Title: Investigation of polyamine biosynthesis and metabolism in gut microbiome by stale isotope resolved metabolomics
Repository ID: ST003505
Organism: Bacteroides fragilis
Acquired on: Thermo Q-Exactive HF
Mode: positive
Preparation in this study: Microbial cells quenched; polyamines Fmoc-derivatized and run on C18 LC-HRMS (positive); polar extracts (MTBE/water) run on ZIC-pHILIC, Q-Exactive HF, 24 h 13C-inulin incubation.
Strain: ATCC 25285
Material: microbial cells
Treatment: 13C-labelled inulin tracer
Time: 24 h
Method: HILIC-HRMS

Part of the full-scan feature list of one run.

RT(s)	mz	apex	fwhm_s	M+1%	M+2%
531	109.0592	4.0e5	15	-	-
531	311.1233	3.8e5	19	-	-
531	373.2270	2.9e5	16	-	-
531	184.0733	2.8e5	14	-	-
531	254.0147	2.6e5	22	-	-
531	112.0871	2.6e5	25	-	-
531	505.2245	2.6e5	21	-	-
531	448.2200	2.5e5	10	-	-
532	118.0864	2.9e6	5	-	-
532	156.0826	7.7e5	13	-	-
532	304.8690	5.0e5	3	-	-
532	81.0453	3.5e5	5	-	-
532	95.0608	3.5e5	26	-	-
532	401.2332	2.8e5	18	34	-
532	506.2703	2.7e5	13	-	-
532	120.5765	2.6e5	15	-	-
532	132.0767	2.9e6	3	-	-
532	156.0842	9.7e5	24	-	-
532	505.5713	2.5e5	16	-	-
533	446.2604	4.9e5	16	-	-
533	586.2694	4.4e5	17	-	-
533	263.6524	3.4e5	15	30	-
533	324.6634	2.6e5	11	-	-
533	278.6583	5.7e5	15	-	-
533	256.9128	3.4e5	11	-	-
533	125.0006	2.8e5	8	-	-
534	219.1337	7.5e5	20	-	-
534	280.0915	4.1e5	20	-	-
534	126.0662	4.0e5	18	-	-
534	82.0533	3.9e5	3	-	-
534	258.0843	3.1e5	15	-	-
534	259.3146	3.0e5	6	-	-
534	97.0400	2.9e5	14	-	-
534	156.6429	2.8e5	14	-	-
534	190.0821	2.8e5	11	-	-
534	93.0452	2.7e5	12	-	-
534	367.1640	2.5e5	12	-	-
535	400.2299	1.3e6	17	-	-
535	554.3038	9.7e5	23	27	-
535	249.1450	2.9e5	17	-	-
535	64.5277	2.6e5	17	-	-
535	260.1141	2.3e6	20	11	-
535	64.5266	5.0e5	19	-	-
536	157.0742	1.8e6	23	9	-
536	258.0971	1.0e6	19	-	-
536	126.0220	6.4e5	14	-	-
536	104.0709	3.1e6	5	-	-
536	209.0919	2.4e6	17	-	-
536	311.1457	1.3e6	18	-	-
536	158.0805	7.8e5	16	-	-
536	155.9646	6.7e5	8	-	-
536	257.8707	6.2e5	8	-	-
536	497.7084	4.0e5	15	72	-
536	82.0533	3.9e5	8	-	-
536	535.2580	2.6e5	10	-	-
538	90.0917	8.1e5	16	-	-
538	178.0586	3.0e5	23	-	-
538	586.7716	2.9e5	6	-	-
539	133.0689	3.8e5	15	-	-
539	156.0624	3.2e5	6	-	-
539	210.0952	3.1e5	13	-	-
539	81.0453	3.0e5	7	-	-
539	155.5133	3.0e5	11	-	-
540	156.1870	9.6e5	8	-	-
540	412.7163	4.1e5	14	-	-
540	82.0534	3.8e5	8	-	-
540	623.0593	2.7e5	4	-	-
540	542.7718	2.5e5	18	-	-
540	156.0704	8.0e5	7	-	-
540	155.9676	4.6e5	8	-	-
540	65.9080	2.4e5	12	-	-
541	130.1590	2.6e6	19	-	-
544	218.1497	3.0e5	14	-	-
544	414.2035	3.0e5	9	-	-
544	304.8762	2.6e5	3	-	-
544	203.1389	7.3e5	17	-	-
544	334.6769	5.2e5	11	32	-
545	429.3952	3.1e5	17	-	-
546	108.0559	2.7e6	5	-	-
546	182.0923	1.2e6	31	13	-
546	348.0699	5.6e5	18	-	-
546	289.1866	2.6e5	16	-	-
546	233.6293	2.4e5	12	-	-
546	245.1063	4.3e5	15	-	-
546	574.2459	3.0e5	18	-	-
547	402.2342	3.8e5	11	-	-
547	93.0654	3.4e5	17	-	-
548	118.0864	2.3e6	5	-	-
548	394.6980	6.6e5	12	49	-
548	514.2432	5.7e5	15	51	-
548	132.0657	3.1e6	5	-	-
548	89.8084	2.8e5	17	-	-
548	90.3034	2.7e5	10	-	-
549	130.1590	3.0e6	11	-	-
549	91.0524	7.1e5	19	-	-
549	472.2269	2.6e5	16	-	-
549	295.1133	4.3e5	15	-	-
549	138.1025	4.0e5	27	-	-
549	425.3730	2.9e5	19	-	-
550	427.7089	1.3e6	18	49	-
